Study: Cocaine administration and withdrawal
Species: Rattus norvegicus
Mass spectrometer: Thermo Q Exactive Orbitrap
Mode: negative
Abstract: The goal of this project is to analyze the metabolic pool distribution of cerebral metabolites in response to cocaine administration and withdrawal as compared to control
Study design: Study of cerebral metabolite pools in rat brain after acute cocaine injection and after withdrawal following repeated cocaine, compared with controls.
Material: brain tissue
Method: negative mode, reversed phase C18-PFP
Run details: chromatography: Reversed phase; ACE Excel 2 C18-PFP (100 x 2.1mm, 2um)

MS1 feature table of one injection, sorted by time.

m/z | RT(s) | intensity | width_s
464.2 | 48 | 8.4e3 | 3
195.1 | 48 | 8.0e3 | 5
469.3 | 48 | 7.6e3 | 3
493.0 | 48 | 7.3e3 | 3
529.0 | 48 | 6.7e3 | 4
756.8 | 49 | 1.8e4 | 2
239.2 | 49 | 1.8e4 | 2
217.2 | 49 | 1.4e4 | 2
305.1 | 49 | 1.1e4 | 3
441.1 | 49 | 1.1e4 | 3
187.1 | 49 | 1.1e4 | 4
228.1 | 49 | 8.5e3 | 3
296.1 | 49 | 8.4e3 | 2
470.3 | 49 | 8.3e3 | 2
618.7 | 49 | 7.5e3 | 2
240.1 | 49 | 7.1e3 | 3
267.2 | 49 | 7.1e3 | 3
517.9 | 49 | 6.1e3 | 2
767.2 | 49 | 6.1e3 | 3
426.5 | 49 | 2.0e4 | 2
130.1 | 49 | 8.0e3 | 3
478.9 | 49 | 6.9e3 | 3
691.1 | 49 | 6.3e3 | 3
256.2 | 50 | 2.0e4 | 4
484.9 | 50 | 1.9e4 | 3
335.1 | 50 | 1.8e4 | 3
222.1 | 50 | 1.4e4 | 3
396.1 | 50 | 1.0e4 | 2
760.2 | 50 | 6.4e3 | 4
132.1 | 50 | 6.0e3 | 3
86.1 | 50 | 6.2e3 | 2
549.0 | 50 | 3.3e4 | 4
658.1 | 50 | 2.3e4 | 6
383.2 | 50 | 1.6e4 | 4
201.1 | 50 | 9.0e3 | 4
705.3 | 51 | 7.7e3 | 2
601.2 | 51 | 2.1e4 | 4
771.1 | 52 | 2.1e4 | 3
892.9 | 52 | 1.8e4 | 2
700.2 | 52 | 1.4e4 | 2
